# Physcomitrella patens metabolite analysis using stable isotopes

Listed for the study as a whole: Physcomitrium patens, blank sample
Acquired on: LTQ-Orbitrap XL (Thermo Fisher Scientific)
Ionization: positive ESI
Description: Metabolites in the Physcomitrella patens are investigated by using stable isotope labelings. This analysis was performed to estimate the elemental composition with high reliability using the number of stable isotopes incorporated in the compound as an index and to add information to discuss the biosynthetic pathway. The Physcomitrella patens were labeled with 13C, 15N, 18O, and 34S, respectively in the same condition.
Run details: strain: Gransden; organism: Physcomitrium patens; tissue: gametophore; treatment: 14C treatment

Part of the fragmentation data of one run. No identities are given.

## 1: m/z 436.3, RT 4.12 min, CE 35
391.0,100

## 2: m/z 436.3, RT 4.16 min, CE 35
390.9,100

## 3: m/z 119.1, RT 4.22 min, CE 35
60.0,76
69.1,30
75.0,29
91.1,20
98.5,100
100.8,20
107.4,21
110.1,10
119.1,5

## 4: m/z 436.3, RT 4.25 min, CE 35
390.4,10
391.0,100

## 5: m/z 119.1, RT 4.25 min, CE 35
60.1,100
69.0,18
74.9,17
91.0,13
98.5,57
101.0,10
107.4,16
110.1,5

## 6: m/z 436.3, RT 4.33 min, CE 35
391.0,100

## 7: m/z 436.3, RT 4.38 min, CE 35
390.4,21
391.0,100

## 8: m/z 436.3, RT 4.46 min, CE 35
390.9,100

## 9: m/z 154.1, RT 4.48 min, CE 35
57.1,7
71.1,18
91.1,10
95.9,24
97.3,4
108.0,12
109.4,21
110.0,39
111.0,5
112.5,37
113.1,50
122.2,6
124.2,7
126.1,34
127.0,4
129.6,6
133.7,36
136.0,100
142.2,6
144.9,7
146.0,5
148.1,5

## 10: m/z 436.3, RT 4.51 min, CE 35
391.0,100

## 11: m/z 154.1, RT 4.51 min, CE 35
57.0,7
71.0,19
91.0,5
94.1,7
95.1,16
96.1,12
98.0,10
109.3,7
110.0,39
112.4,29
113.1,37
125.4,4
126.0,20
133.6,46
136.1,100
137.1,8
144.7,12
145.6,9

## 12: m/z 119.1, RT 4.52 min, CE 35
60.0,44
69.1,35
74.9,42
83.0,4
87.2,5
91.1,25
98.5,100
100.9,38
107.4,27
110.0,13
119.0,7
